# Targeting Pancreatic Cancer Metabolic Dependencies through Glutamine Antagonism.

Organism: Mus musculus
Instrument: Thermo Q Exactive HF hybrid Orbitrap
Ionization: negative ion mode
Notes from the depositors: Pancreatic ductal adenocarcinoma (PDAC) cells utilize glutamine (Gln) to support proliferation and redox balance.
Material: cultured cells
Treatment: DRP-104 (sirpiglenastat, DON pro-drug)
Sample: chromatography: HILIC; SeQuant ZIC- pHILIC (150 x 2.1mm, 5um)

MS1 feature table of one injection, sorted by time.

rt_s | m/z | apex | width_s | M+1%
1500 | 154.9460 | 7.5e4 | 15 | -
1500 | 77.9575 | 7.0e4 | 4 | -
1500 | 204.9120 | 4.4e4 | 17 | -
1500 | 77.9698 | 4.0e4 | 7 | -
1500 | 168.9607 | 3.5e4 | 9 | -
1502 | 121.8654 | 1.8e5 | 10 | -
1502 | 77.9679 | 1.8e5 | 6 | -
1502 | 78.0021 | 7.6e4 | 5 | -
1502 | 310.8766 | 4.6e4 | 15 | -
1502 | 227.2006 | 4.5e4 | 39 | -
1502 | 121.8409 | 4.0e4 | 6 | -
1502 | 97.0044 | 3.7e4 | 6 | -
1502 | 487.5493 | 3.5e4 | 7 | -
1502 | 77.9964 | 3.1e4 | 7 | -
1503 | 114.9348 | 1.3e5 | 12 | -
1503 | 94.9963 | 7.4e4 | 17 | -
1503 | 77.9581 | 6.2e4 | 34 | -
1503 | 121.8544 | 3.9e4 | 7 | -
1503 | 206.0458 | 3.7e4 | 28 | -
1503 | 158.9427 | 3.2e4 | 14 | -
1504 | 91.0053 | 6.9e4 | 19 | -
1504 | 170.9957 | 3.2e4 | 10 | -
1505 | 228.9921 | 1.8e5 | 9 | -
1505 | 200.9560 | 4.0e4 | 9 | -
1508 | 94.9623 | 7.1e4 | 18 | -
1508 | 178.9329 | 3.7e4 | 14 | -
1508 | 732.0888 | 2.7e4 | 9 | -
1509 | 100.9659 | 1.0e5 | 6 | -
1512 | 91.0363 | 6.8e4 | 21 | -
1512 | 228.8705 | 5.3e4 | 5 | -
1514 | 156.9070 | 2.8e4 | 10 | -
1516 | 135.9696 | 5.2e4 | 27 | -
1518 | 125.8986 | 1.4e5 | 25 | -
1518 | 94.9959 | 8.2e4 | 16 | -
1521 | 114.9350 | 1.7e5 | 22 | -
1521 | 156.9073 | 5.1e4 | 15 | -
1524 | 135.9697 | 6.0e4 | 11 | -
1525 | 91.0368 | 6.3e4 | 15 | -
1525 | 384.8743 | 2.7e4 | 13 | -
1527 | 194.9052 | 7.4e4 | 23 | -
